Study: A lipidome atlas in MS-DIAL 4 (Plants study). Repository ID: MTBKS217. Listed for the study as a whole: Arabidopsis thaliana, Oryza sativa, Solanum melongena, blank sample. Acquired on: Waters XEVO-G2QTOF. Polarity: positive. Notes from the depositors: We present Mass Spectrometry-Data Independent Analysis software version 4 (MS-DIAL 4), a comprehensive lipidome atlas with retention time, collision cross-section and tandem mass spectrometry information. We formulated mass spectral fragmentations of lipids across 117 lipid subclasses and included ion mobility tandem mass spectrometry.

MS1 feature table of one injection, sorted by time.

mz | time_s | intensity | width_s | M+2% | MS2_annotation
149.024 | 190 | 5.0e4 | 6 | - |
279.160 | 190 | 3.4e4 | 6 | - |
167.035 | 190 | 2.4e4 | 6 | - |
449.336 | 190 | 1.2e4 | 7 | - |
450.353 | 190 | 8.6e3 | 7 | - |
261.149 | 190 | 8.4e3 | 6 | - |
209.082 | 190 | 7.1e3 | 6 | - |
413.266 | 190 | 6.9e3 | 9 | - |
436.342 | 190 | 5.4e3 | 7 | - |
836.560 | 190 | 3.8e3 | 6 | - |
429.241 | 190 | 3.0e3 | 7 | - |
826.592 | 192 | 2.5e4 | 5 | - |
371.315 | 192 | 5.2e3 | 12 | - |
430.801 | 192 | 4.1e3 | 5 | - |
396.369 | 192 | 4.1e3 | 5 | - |
812.510 | 192 | 2.9e3 | 14 | - |
422.804 | 192 | 2.9e3 | 9 | - |
842.551 | 194 | 2.8e3 | 20 | - |
784.546 | 196 | 9.9e4 | 7 | 12 |
736.493 | 196 | 2.7e4 | 15 | - |
409.776 | 196 | 6.4e3 | 9 | - |
383.367 | 197 | 8.6e3 | 6 | - |
926.582 | 199 | 2.7e5 | 6 | 18 |
750.508 | 199 | 1.4e5 | 7 | 11 | PC 34:6, C42H72NO8P [M+H]+
850.593 | 199 | 1.5e4 | 10 | 21 |
806.529 | 199 | 1.3e4 | 13 | - |
738.506 | 202 | 6.5e4 | 9 | 11 | C41H72NO8P [M+H]+
755.535 | 202 | 7.4e3 | 10 | - |
778.523 | 202 | 5.1e3 | 8 | - |
832.523 | 202 | 2.7e3 | 6 | - |
338.341 | 204 | 8.1e4 | 6 | - |
755.522 | 204 | 3.7e3 | 11 | - |
404.775 | 204 | 2.8e3 | 14 | - |
596.477 | 206 | 9.8e3 | 6 | - |
419.315 | 208 | 8.3e3 | 9 | - |
786.536 | 208 | 2.8e3 | 15 | - |
551.424 | 210 | 1.0e6 | 9 | 9 |
568.427 | 210 | 1.2e5 | 9 | - |
569.432 | 210 | 1.1e5 | 11 | - |
752.522 | 210 | 4.2e4 | 7 | 12 | PC 34:5, C42H74NO8P [M+H]+
